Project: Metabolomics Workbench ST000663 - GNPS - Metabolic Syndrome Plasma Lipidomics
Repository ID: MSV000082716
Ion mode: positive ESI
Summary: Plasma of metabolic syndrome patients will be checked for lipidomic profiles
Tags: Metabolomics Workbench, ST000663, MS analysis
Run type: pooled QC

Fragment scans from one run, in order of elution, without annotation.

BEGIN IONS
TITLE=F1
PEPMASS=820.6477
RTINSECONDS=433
762.5966 100
184.0721 46
761.5466 6
818.0175 2
END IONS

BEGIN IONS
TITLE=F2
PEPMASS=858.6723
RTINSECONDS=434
800.6149 100
184.0738 10
771.5990 5
END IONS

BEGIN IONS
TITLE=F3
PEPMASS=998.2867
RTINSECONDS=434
998.2834 100
371.1012 66
429.0881 51
355.0699 50
445.1195 48
963.2493 38
503.1064 29
341.0182 18
281.0511 18
519.1378 11
297.0824 6
266.9991 5
223.0637 5
299.0609 5
END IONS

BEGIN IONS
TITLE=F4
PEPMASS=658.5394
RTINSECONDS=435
337.2745 100
623.5148 83
658.5353 77
641.5118 59
361.2764 20
269.2272 19
287.2395 9
175.1479 6
133.0965 5
91.0550 4
337.2972 4
119.0885 3
173.1324 3
199.1597 2
END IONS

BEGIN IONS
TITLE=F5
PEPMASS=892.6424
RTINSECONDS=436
794.6830 100
892.6360 45
632.6285 38
812.7058 22
810.6035 14
184.0739 8
614.6364 7
650.6418 5
264.2643 4
810.5539 4
874.6642 3
812.6700 3
282.2719 2
264.2784 2
END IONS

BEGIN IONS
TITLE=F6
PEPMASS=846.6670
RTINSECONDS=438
788.6122 100
846.6608 21
184.0726 11
END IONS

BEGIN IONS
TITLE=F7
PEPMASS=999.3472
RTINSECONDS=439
371.1003 100
355.0693 90
964.2484 84
429.0872 66
372.1012 58
445.1184 57
356.0699 56
430.0883 51
446.1193 48
504.1064 31
503.1042 27
281.0504 27
341.0167 26
342.0175 14
END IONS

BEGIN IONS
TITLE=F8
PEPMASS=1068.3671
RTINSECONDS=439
1068.3556 100
1033.2780 32
88.1134 22
789.6037 14
788.6180 11
1033.3325 7
806.9901 6
742.5535 6
810.5754 5
833.6594 5
1033.3179 5
743.5247 5
742.5200 4
1008.6152 3
END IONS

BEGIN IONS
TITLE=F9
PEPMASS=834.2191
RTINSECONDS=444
834.2166 100
371.1000 43
355.0689 39
445.1187 20
774.5729 16
429.0858 15
650.5808 13
341.0169 9
281.0496 8
223.0630 6
184.0735 5
266.9975 5
447.0984 4
297.0800 3
END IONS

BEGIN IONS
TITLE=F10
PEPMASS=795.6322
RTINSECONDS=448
795.6284 100
736.5616 21
612.5682 12
184.0729 3
264.2697 1
718.2856 1
654.5924 1
END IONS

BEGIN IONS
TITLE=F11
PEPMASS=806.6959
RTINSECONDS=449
184.0728 100
747.5221 32
747.6127 24
665.5801 16
623.5035 13
185.0760 12
746.5880 11
746.5291 11
748.5948 9
788.5911 9
506.3473 8
416.2047 8
588.5347 8
415.2700 7
END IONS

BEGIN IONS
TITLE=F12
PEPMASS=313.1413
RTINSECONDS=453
149.0217 100
313.1410 56
91.0548 54
65.0376 13
205.0961 5
END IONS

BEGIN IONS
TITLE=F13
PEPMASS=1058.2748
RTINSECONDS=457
1058.2738 100
355.0696 11
429.0915 10
371.0986 7
801.1661 5
503.1202 3
563.0716 3
1023.2255 3
445.1262 2
341.0234 2
475.0028 2
221.0889 2
281.0485 2
503.1004 2
END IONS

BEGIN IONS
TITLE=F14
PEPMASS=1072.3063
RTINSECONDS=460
1072.3011 100
371.1006 56
445.1193 49
355.0699 48
1037.2664 47
429.0881 42
503.1066 27
281.0514 16
341.0184 16
519.1381 12
577.1251 9
297.0831 6
266.9992 5
299.0618 5
END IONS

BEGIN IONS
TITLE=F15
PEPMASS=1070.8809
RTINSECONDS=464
663.4536 100
680.4777 20
607.3891 8
495.2685 7
1010.6280 6
551.3301 5
963.2589 3
607.4076 2
END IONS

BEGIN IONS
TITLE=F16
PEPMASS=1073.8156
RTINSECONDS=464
355.0701 100
371.1016 82
1038.2662 73
356.0707 57
429.0886 53
445.1186 44
430.0887 41
372.1011 41
446.1199 38
341.0190 29
281.0499 29
503.1042 20
504.1071 17
342.0179 14
END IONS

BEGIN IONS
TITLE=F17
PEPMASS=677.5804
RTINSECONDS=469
677.5771 100
59.0623 30
659.3739 6
407.7602 5
393.2350 2
173.1314 2
579.5311 1
END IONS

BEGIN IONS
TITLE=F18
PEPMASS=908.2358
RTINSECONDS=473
908.2380 100
371.1018 25
355.0695 23
445.1203 17
429.0898 12
341.0186 6
281.0519 6
519.1395 3
297.0835 3
223.0635 2
503.1079 2
267.0002 2
299.0618 2
521.1193 1
END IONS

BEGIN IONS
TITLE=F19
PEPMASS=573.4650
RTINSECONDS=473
573.4703 100
59.0625 38
END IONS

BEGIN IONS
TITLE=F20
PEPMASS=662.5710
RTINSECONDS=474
662.5662 100
627.5167 74
645.5412 59
339.2917 30
365.3064 25
627.5430 25
363.2905 22
337.2870 18
313.2715 13
645.5696 8
151.1502 6
339.2795 6
335.2569 6
121.1024 5
END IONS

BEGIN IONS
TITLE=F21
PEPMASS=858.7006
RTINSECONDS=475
858.7054 100
800.6601 73
796.5533 45
800.6371 31
798.5797 30
184.0701 16
795.5379 11
793.5378 8
464.3288 4
798.5270 3
464.3485 2
END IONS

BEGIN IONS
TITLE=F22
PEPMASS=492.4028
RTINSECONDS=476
102.1289 100
475.2980 43
492.4059 41
363.1685 24
419.2372 12
88.1146 9
363.1876 8
100.1100 7
60.0830 5
307.1111 5
251.0521 4
END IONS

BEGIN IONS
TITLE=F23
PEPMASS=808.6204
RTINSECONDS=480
667.6053 100
749.4926 20
749.6169 13
625.5250 13
749.5175 12
184.0708 11
337.2731 10
806.0318 6
625.5059 6
603.5281 5
417.3358 5
706.4393 5
422.3254 4
472.3550 4
END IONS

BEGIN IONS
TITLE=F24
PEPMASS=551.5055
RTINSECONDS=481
551.5004 100
81.0703 1
END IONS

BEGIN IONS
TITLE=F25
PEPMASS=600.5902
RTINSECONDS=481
600.5933 100
439.3787 17
369.3555 9
383.3044 6
383.3237 4
582.5946 3
369.3394 2
583.4380 2
565.5205 2
END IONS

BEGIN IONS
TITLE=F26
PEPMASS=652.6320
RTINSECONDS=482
652.6235 100
634.6121 40
617.5493 29
337.2761 28
355.3187 25
59.0630 17
617.5289 8
576.5773 6
622.5089 5
264.2660 5
250.2560 4
304.2895 4
125.1308 2
339.2769 2
END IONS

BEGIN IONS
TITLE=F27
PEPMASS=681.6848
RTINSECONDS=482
664.4540 100
608.3950 26
552.3294 24
681.6808 21
496.2728 14
88.1132 13
495.2614 10
440.2002 6
607.3886 4
576.5695 3
439.2032 3
551.3217 2
264.2696 2
END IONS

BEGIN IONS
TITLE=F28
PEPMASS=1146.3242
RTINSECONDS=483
1146.3191 100
1111.2841 47
371.1006 42
445.1191 40
429.0876 39
355.0693 37
503.1057 20
281.0508 12
341.0179 12
519.1375 11
1095.2511 6
577.1244 6
297.0820 4
651.1419 4
END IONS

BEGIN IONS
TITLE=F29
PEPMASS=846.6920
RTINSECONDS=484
846.6796 100
684.6495 61
666.6387 29
759.5601 9
648.6150 3
786.5657 3
787.5784 3
758.5540 2
759.6005 2
617.5097 2
282.2762 2
787.5493 2
264.2652 2
788.6078 1
END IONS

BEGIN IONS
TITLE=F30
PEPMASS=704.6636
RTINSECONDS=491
704.6605 100
59.0634 20
628.6016 6
646.6301 5
184.0731 5
264.2661 5
184.0991 2
299.0796 1
END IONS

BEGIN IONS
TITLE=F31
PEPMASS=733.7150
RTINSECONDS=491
733.7184 100
628.6046 31
88.1139 29
646.6137 14
184.0704 11
421.3373 7
628.5751 6
264.2637 6
313.2672 3
END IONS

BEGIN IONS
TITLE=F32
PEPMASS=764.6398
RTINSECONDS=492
764.6378 100
579.5311 50
491.3669 41
575.4995 29
467.3744 19
102.1283 7
184.0736 7
491.4009 6
579.5671 4
491.3893 4
413.2678 4
119.0290 3
340.2853 2
185.0851 1
END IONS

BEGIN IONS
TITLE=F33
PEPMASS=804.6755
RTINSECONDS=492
804.6842 100
413.2655 17
414.2706 15
184.0724 12
744.5670 4
185.0781 2
301.1516 1
745.4924 1
802.0723 1
621.4800 1
186.0817 1
END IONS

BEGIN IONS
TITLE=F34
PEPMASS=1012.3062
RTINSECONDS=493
1012.3146 100
982.1187 29
837.6716 17
371.0988 16
838.6877 15
355.0676 13
951.6179 13
837.7245 12
281.0467 7
445.1129 7
429.0770 6
911.1632 6
837.6956 6
311.1039 5
END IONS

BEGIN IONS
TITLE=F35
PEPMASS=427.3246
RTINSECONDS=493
427.3281 100
418.3165 30
162.9476 28
139.1120 17
END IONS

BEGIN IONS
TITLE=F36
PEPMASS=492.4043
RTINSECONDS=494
102.1283 100
363.1740 34
492.4009 23
475.3006 18
307.1143 15
419.2363 13
251.0435 10
369.0100 7
100.1126 5
END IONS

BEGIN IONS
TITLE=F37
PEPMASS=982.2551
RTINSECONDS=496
982.2563 100
371.1012 25
355.0703 21
445.1203 18
429.0880 11
341.0178 6
281.0521 5
519.1382 4
503.1083 3
297.0827 2
266.9992 2
299.0621 2
359.0273 1
223.0636 1
END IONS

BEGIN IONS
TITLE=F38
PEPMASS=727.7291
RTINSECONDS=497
727.7328 100
640.6361 53
88.1121 40
453.3512 29
311.2253 8
264.2857 7
454.3558 6
648.6207 4
336.1241 3
119.0318 2
END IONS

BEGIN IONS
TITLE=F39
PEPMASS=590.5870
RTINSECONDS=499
590.5825 100
264.2652 26
200.2391 18
250.2518 15
572.5638 13
264.2842 5
59.0632 5
282.2772 5
268.2641 4
END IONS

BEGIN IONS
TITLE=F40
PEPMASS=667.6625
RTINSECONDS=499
632.5611 100
649.6262 45
370.3378 24
369.3343 17
337.2662 16
338.2769 14
631.6124 13
264.2489 9
337.2852 9
300.2883 7
649.5829 6
301.2969 6
59.0640 5
283.2823 5
END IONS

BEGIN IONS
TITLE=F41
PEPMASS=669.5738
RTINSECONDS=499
669.5805 100
279.0883 22
59.0693 7
END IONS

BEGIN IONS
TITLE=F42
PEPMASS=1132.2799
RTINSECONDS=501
1132.2740 100
653.1213 21
355.0735 12
371.0973 8
1097.2166 6
505.1014 5
221.0813 5
637.0854 5
801.1489 4
429.0925 4
637.1168 3
299.0657 3
503.1099 3
711.1058 2
END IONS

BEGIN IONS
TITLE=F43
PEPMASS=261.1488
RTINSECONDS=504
98.9802 100
159.9998 41
158.9984 21
140.0018 12
201.0287 12
178.0035 5
99.9832 4
END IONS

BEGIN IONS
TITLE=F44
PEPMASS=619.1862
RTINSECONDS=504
355.0667 100
281.0479 59
223.0659 48
264.2525 38
297.0793 30
263.2554 19
429.0822 12
207.0288 8
END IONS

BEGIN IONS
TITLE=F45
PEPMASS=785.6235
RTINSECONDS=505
785.6143 100
337.2756 20
449.3502 15
338.2781 15
644.6022 12
448.3499 6
460.2682 5
184.0743 4
783.1252 4
688.5407 3
461.2679 2
461.2907 2
448.3640 1
264.2422 1
END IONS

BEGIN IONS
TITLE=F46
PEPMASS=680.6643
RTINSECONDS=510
680.6627 100
663.4513 38
607.3889 14
59.0632 14
551.3292 10
495.2668 7
662.6436 6
604.6028 4
439.2033 2
622.6085 2
663.5715 2
264.2685 1
383.1397 1
END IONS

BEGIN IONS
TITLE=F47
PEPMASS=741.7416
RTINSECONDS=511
119.0278 100
636.6190 83
566.5199 74
654.6318 62
88.1134 50
644.4980 44
724.4609 37
552.4987 33
628.6545 17
681.5500 14
351.3296 13
655.6421 9
654.6595 9
644.5249 9
END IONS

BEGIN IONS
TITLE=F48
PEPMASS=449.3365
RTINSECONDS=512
449.3410 100
59.0620 80
END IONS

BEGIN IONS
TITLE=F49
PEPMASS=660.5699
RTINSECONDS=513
660.5647 100
264.2683 14
282.2832 6
252.2698 5
404.3119 4
422.3120 1
END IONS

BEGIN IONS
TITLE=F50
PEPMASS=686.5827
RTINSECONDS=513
686.5791 100
430.3340 11
385.3277 10
448.3517 8
429.0882 7
391.2793 6
668.6589 5
566.2838 5
523.4781 5
279.1575 3
430.3577 3
149.0257 2
427.2963 2
355.0771 2
END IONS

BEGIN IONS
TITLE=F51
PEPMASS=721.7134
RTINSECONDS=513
604.5964 100
622.6039 51
264.2689 48
600.6103 20
282.2764 16
630.6169 14
643.5537 11
586.5978 10
661.5088 8
580.5401 8
405.3367 6
313.1454 6
630.5959 5
604.6378 5
END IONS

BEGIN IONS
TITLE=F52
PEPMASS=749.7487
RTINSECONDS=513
749.7403 100
102.1273 33
632.6234 9
644.6246 7
432.3347 6
422.3163 6
631.5997 5
430.3401 4
648.6370 4
631.6219 4
630.6158 4
630.6424 2
265.2571 1
END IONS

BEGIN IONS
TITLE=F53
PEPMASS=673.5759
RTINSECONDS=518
673.5721 100
673.6172 29
673.6398 20
672.6293 5
673.5028 2
672.6003 1
END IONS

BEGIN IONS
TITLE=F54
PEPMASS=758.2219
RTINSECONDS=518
758.2169 100
281.0497 14
503.1018 12
429.0855 8
341.0172 5
355.0677 5
415.0353 5
299.0587 4
221.0848 3
359.0316 2
326.9684 1
147.0637 1
267.0008 1
741.2039 1
END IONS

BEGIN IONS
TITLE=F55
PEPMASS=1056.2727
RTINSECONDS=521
1056.2748 100
371.1007 18
355.0699 14
445.1194 11
429.0874 8
341.0179 4
281.0500 3
519.1397 3
503.1054 2
297.0817 1
266.9985 1
359.0305 1
299.0610 1
223.0635 1
END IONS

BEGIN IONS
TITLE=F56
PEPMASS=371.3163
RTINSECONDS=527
268.9758 100
166.9516 29
327.0004 22
59.0633 20
184.9643 17
266.9728 12
111.0376 5
354.3506 3
88.1125 3
208.9360 2
END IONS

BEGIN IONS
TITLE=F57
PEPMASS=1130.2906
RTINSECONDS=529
1130.2960 100
371.1001 16
355.0714 11
445.1176 11
429.0864 7
341.0241 2
281.0511 2
519.1488 2
503.0977 1
415.0302 1
738.7551 1
297.0766 1
359.0221 1
285.0110 1
END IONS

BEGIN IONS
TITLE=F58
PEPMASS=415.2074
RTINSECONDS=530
312.9594 100
256.9597 91
119.0910 62
88.1145 27
END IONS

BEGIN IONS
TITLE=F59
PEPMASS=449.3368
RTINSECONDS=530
59.0627 100
449.3409 88
259.0998 3
END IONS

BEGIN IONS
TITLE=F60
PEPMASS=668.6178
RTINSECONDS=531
668.6274 100
650.6476 29
297.2791 20
650.6164 10
633.5823 10
632.6341 9
412.3759 6
313.2723 5
650.6686 3
341.3021 3
339.2922 3
266.2982 2
614.6196 2
265.2433 1
END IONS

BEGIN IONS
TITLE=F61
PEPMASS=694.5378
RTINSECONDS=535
579.5336 100
355.0704 18
694.5403 17
223.0612 15
371.1006 15
281.0496 13
297.0824 11
341.0204 9
207.0332 9
372.0968 9
445.1151 8
429.0845 7
356.0747 7
225.0503 6
END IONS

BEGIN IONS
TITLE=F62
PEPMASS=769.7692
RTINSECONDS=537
769.7667 100
709.5853 87
709.5536 59
88.1136 45
752.5544 27
733.6418 27
727.5859 20
311.3042 17
310.3041 14
119.0255 13
120.0292 11
310.3130 9
739.5655 7
734.5041 7
END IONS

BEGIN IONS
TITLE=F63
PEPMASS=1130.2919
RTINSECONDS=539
1130.2942 100
371.1010 18
445.1201 13
355.0700 13
429.0886 8
341.0182 3
519.1375 2
281.0509 2
503.1089 2
297.0815 1
266.9989 1
299.0609 1
359.0271 1
415.0346 1
END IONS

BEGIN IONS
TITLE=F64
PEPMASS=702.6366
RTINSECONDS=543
702.6269 100
685.6093 17
165.0913 11
656.5112 8
684.5447 6
355.0680 5
371.1012 5
616.4841 5
341.0142 3
429.0930 3
333.2050 3
445.1206 2
369.3613 2
685.6379 2
END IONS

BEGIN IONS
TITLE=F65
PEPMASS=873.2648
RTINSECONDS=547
686.6270 100
575.4824 41
355.0637 40
59.0638 36
575.5044 31
837.7097 25
557.4951 20
184.0759 19
58.8894 3
END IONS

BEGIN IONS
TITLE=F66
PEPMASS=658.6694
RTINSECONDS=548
658.6726 100
641.5857 70
283.2633 14
385.3436 8
367.3352 7
623.5760 6
641.6251 5
370.3633 5
327.0499 3
299.0083 3
END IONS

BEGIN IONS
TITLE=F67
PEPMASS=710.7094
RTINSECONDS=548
647.6435 100
692.6597 83
675.5800 61
710.7151 52
265.2755 6
88.1117 4
END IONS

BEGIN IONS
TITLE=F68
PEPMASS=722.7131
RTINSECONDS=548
722.7101 100
687.5870 35
369.3528 23
59.0618 17
718.6564 10
407.3752 9
705.4923 9
705.5161 9
705.5292 9
245.2274 8
704.6828 6
291.2246 5
89.0615 4
177.1617 4
END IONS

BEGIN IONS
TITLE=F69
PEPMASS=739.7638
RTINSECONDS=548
739.7707 100
88.1131 42
704.5948 39
451.2896 25
465.3691 13
233.1762 9
652.6494 8
337.2740 5
END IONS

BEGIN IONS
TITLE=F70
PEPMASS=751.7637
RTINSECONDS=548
751.7635 100
88.1134 44
646.6582 13
646.6351 8
88.1246 7
734.5275 6
264.2708 5
285.2131 4
349.2691 2
664.6672 1
END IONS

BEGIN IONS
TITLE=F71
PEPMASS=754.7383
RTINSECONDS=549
754.7344 100
88.1127 42
523.4688 19
264.2649 12
696.6360 4
146.9811 4
59.0617 1
END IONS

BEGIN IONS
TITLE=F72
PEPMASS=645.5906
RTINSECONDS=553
645.5840 100
369.3531 23
463.3982 19
281.1924 15
98.9841 6
370.3586 5
183.2106 5
277.2179 5
71.0885 4
127.1520 4
99.1201 4
113.1346 3
367.3423 2
215.1807 2
END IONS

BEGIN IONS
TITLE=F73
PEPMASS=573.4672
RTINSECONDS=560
573.4650 100
59.0626 30
182.1909 8
513.2193 7
355.2797 4
413.2645 1
END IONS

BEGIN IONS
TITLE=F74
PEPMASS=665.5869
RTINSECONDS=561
665.5792 100
369.3519 76
370.3596 22
648.5483 14
630.5493 8
385.3459 8
383.3308 7
648.4333 6
605.2197 5
496.2769 5
135.1184 5
287.2782 4
497.2725 4
288.2753 3
END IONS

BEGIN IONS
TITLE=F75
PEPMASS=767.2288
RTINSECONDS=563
355.0692 100
371.0999 93
767.2288 75
281.0508 43
429.0856 43
341.0182 34
445.1203 32
223.0636 30
297.0811 22
266.9992 14
299.0656 12
503.1063 10
285.0081 10
207.0307 8
END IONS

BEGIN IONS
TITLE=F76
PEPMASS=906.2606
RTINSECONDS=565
906.2570 100
429.0877 18
355.0698 13
341.0171 4
281.0508 3
221.0842 3
503.1067 2
889.2300 1
295.1042 1
415.0364 1
359.0304 1
299.0626 1
489.0572 1
577.1234 1
END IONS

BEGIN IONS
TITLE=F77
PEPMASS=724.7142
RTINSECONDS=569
706.7062 100
689.6196 70
407.3652 63
325.3092 25
707.5377 23
440.4082 9
688.6962 7
722.3897 7
328.3221 6
203.1779 6
409.3839 6
707.4744 5
425.3650 5
229.1895 5
END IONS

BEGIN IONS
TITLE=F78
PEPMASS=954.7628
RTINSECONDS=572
954.7685 100
371.1014 45
937.6870 38
355.0670 37
865.5582 35
356.0705 30
446.1240 25
429.0917 24
894.5517 23
445.1285 20
341.0171 19
373.1143 15
372.0997 15
223.0636 15
END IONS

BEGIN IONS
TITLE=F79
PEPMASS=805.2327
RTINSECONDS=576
805.2401 100
355.0700 97
371.1014 69
281.0499 37
341.0169 36
356.0703 33
429.0888 30
445.1245 30
223.0629 28
372.1003 25
297.0822 23
357.0655 18
523.5378 15
282.0508 14
END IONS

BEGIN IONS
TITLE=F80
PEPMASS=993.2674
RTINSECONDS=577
993.2740 100
355.0703 32
371.1028 30
356.0720 18
357.0682 18
372.1021 17
373.1011 17
429.0912 15
445.1207 15
431.0897 12
446.1229 10
281.0508 10
447.1208 10
341.0179 9
END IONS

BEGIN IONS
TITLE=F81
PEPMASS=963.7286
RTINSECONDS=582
963.7275 100
291.2316 13
655.4908 13
347.2581 1
859.5532 1
928.7878 1
88.1128 1
329.2544 1
624.5204 1
602.5330 1
960.6042 1
946.8315 1
END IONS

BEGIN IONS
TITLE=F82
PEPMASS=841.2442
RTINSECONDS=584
355.0683 100
841.2441 94
371.1010 80
445.1154 41
429.0883 41
281.0528 35
341.0180 23
223.0643 18
297.0850 16
266.9979 15
503.1076 15
299.0638 10
207.0316 7
221.0843 5
END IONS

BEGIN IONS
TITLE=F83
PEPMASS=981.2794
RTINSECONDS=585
981.2734 100
963.7231 44
655.4904 7
291.2321 6
503.1091 5
429.0875 5
504.1069 5
281.0490 4
355.0706 4
430.0898 4
356.0700 3
341.0195 2
347.2580 2
282.0506 2
END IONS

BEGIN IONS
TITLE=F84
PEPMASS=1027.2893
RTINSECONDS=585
1027.2843 100
371.0998 43
355.0686 41
445.1215 31
429.0897 24
341.0173 9
281.0504 9
503.1017 7
223.0622 6
299.0633 5
297.0813 5
266.9975 5
519.1285 5
905.0969 3
END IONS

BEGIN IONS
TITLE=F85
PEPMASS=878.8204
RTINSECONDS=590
355.0696 100
371.1008 82
429.0885 42
445.1181 37
281.0517 36
341.0175 29
356.0700 29
372.1025 21
223.0632 15
297.0815 13
430.0899 13
266.9984 13
446.1175 12
503.1076 11
END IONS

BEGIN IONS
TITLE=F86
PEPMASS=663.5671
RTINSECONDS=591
663.5637 100
495.2654 27
551.3120 12
551.3314 10
383.1265 7
607.3849 6
562.4112 6
273.1637 6
294.2411 2
END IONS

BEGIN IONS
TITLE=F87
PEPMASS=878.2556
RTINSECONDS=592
878.2504 100
355.0687 68
371.1020 67
445.1198 32
429.0881 29
281.0497 23
341.0158 18
297.0836 11
223.0641 10
503.1066 9
267.0017 7
299.0610 6
519.1379 6
359.0319 5
END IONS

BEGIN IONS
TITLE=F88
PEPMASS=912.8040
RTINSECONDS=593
601.5161 100
895.7375 32
575.5033 19
603.5504 11
551.5027 9
639.5079 8
88.1123 7
615.4957 6
837.5645 6
595.2394 6
613.4714 6
837.5171 6
577.5099 6
819.5154 6
END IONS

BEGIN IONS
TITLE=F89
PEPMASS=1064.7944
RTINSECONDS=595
1064.7906 100
371.1036 43
429.0832 35
355.0693 34
445.1219 18
281.0538 15
1001.5409 11
297.0877 11
184.0739 9
430.0916 9
223.0648 8
356.0719 7
299.0582 7
359.0344 7
END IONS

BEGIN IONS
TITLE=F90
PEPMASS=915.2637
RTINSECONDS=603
915.2640 100
355.0693 73
371.1010 60
88.1131 52
603.5320 42
445.1202 33
573.4871 30
429.0885 29
575.5028 26
281.0516 23
597.4901 22
341.0183 22
599.5082 17
297.0800 13
END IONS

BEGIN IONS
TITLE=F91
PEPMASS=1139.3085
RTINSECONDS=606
1139.3123 100
371.1026 26
355.0701 22
445.1201 15
429.0892 13
372.1012 7
356.0677 7
446.1232 6
281.0519 6
341.0209 5
519.1436 4
503.1152 4
430.0853 3
297.0842 3
END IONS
